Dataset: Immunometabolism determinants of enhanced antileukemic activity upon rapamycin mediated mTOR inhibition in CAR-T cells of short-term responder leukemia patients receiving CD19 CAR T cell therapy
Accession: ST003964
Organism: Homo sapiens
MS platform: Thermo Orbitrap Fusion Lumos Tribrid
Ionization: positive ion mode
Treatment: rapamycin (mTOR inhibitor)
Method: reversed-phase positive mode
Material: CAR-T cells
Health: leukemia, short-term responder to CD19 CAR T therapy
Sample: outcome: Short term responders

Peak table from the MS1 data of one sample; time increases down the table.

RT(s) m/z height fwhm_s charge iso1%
606 232.116 1.7e6 4 1 12
607 111.020 5.0e5 5 - -
607 123.040 3.5e5 6 1 16
608 371.227 7.3e5 5 1 21
609 123.080 6.1e5 5 - -
610 125.986 6.6e5 4 - -
611 402.233 4.9e5 5 1 18
613 128.951 7.9e5 20 - -
613 125.986 6.5e5 4 - -
613 304.212 4.3e5 6 1 19
614 149.023 3.0e5 29 - -
614 123.080 6.7e5 6 - -
615 264.196 6.9e5 4 1 17
615 492.301 2.9e5 6 1 26
616 125.986 6.8e5 2 - -
616 415.254 5.2e5 5 1 24
616 123.100 3.9e5 23 - -
617 215.125 1.0e6 7 1 10
617 141.959 6.4e5 14 - -
617 193.143 2.8e5 8 - -
618 111.020 5.8e5 4 - -
619 123.080 7.4e5 4 - -
619 125.986 6.4e5 4 - -
619 446.260 4.5e5 6 1 19
622 123.100 3.8e5 6 - -
622 459.280 3.6e5 5 1 19
622 536.328 2.9e5 6 - -
623 128.951 7.5e5 13 - -
625 123.080 8.8e5 9 - -
625 490.286 4.7e5 5 1 23
625 121.084 3.8e5 3 - -
625 145.068 2.9e5 40 - -
626 167.090 8.2e5 5 - -
627 210.095 5.7e5 4 - -
628 125.986 6.9e5 4 - -
628 141.959 6.5e5 55 - -
628 170.118 6.3e5 4 1 10
628 111.020 5.6e5 17 - -
628 111.117 3.8e5 5 - -
628 188.128 3.4e5 6 - -
628 503.306 3.6e5 4 1 22
630 123.080 9.3e5 6 - -
632 534.312 4.1e5 5 1 26
632 125.986 6.7e5 6 - -
633 128.951 7.2e5 109 - -
633 278.212 5.0e5 4 1 24
633 547.332 2.8e5 5 - -
634 564.359 1.6e6 5 1 33
636 306.191 6.8e5 39 - -
637 578.338 3.5e5 5 1 28
637 278.160 3.5e5 36 - -
638 283.115 4.9e5 34 1 15
638 123.080 1.1e6 8 - -
639 608.385 1.6e6 4 1 31
641 111.020 6.8e5 3 - -
642 622.364 3.1e5 5 1 36
643 652.411 1.2e6 5 1 32
644 113.964 1.3e6 3 - -
644 271.131 7.4e5 5 1 16
645 139.982 8.9e5 2 - -
645 294.191 6.6e5 34 - -
645 145.035 6.3e5 64 - -
646 111.080 5.7e5 12 - -
646 450.270 4.4e5 6 1 27
647 348.722 3.9e5 4 2 37
647 357.236 8.0e5 5 2 29
647 696.437 5.7e5 5 1 33
648 237.148 1.4e6 5 1 12
648 118.086 1.0e6 10 - -
648 111.080 8.8e5 3 - -
651 379.249 8.7e5 6 2 45
651 370.735 4.7e5 4 2 32
652 123.080 1.3e6 11 - -
652 292.227 3.5e5 4 - -
652 740.462 3.1e5 4 1 46
655 401.262 8.9e5 4 2 35
655 218.139 5.4e5 7 - -
655 392.749 3.8e5 5 2 61
655 199.988 5.7e5 191 - -
656 285.131 8.7e5 9 1 13
657 245.138 1.1e6 5 1 11
657 169.977 9.8e5 209 - -
657 251.185 1.0e6 7 1 14
658 273.167 1.4e6 7 1 8
658 271.115 8.9e5 38 - -
658 423.275 8.2e5 4 2 33
658 414.762 2.9e5 6 2 38
658 287.147 2.9e5 13 - -
659 228.232 2.8e5 6 - -
660 218.212 6.4e5 4 1 15
660 330.191 3.9e5 8 - -
660 445.288 6.4e5 4 - -
660 274.201 3.9e5 29 - -
661 123.080 1.4e6 2 - -
662 300.181 3.0e5 22 - -
662 109.101 1.0e6 3 - -
663 352.233 1.2e6 32 1 20
663 340.219 6.4e5 4 1 18
663 201.112 5.0e5 7 - -
663 223.094 3.6e5 10 - -
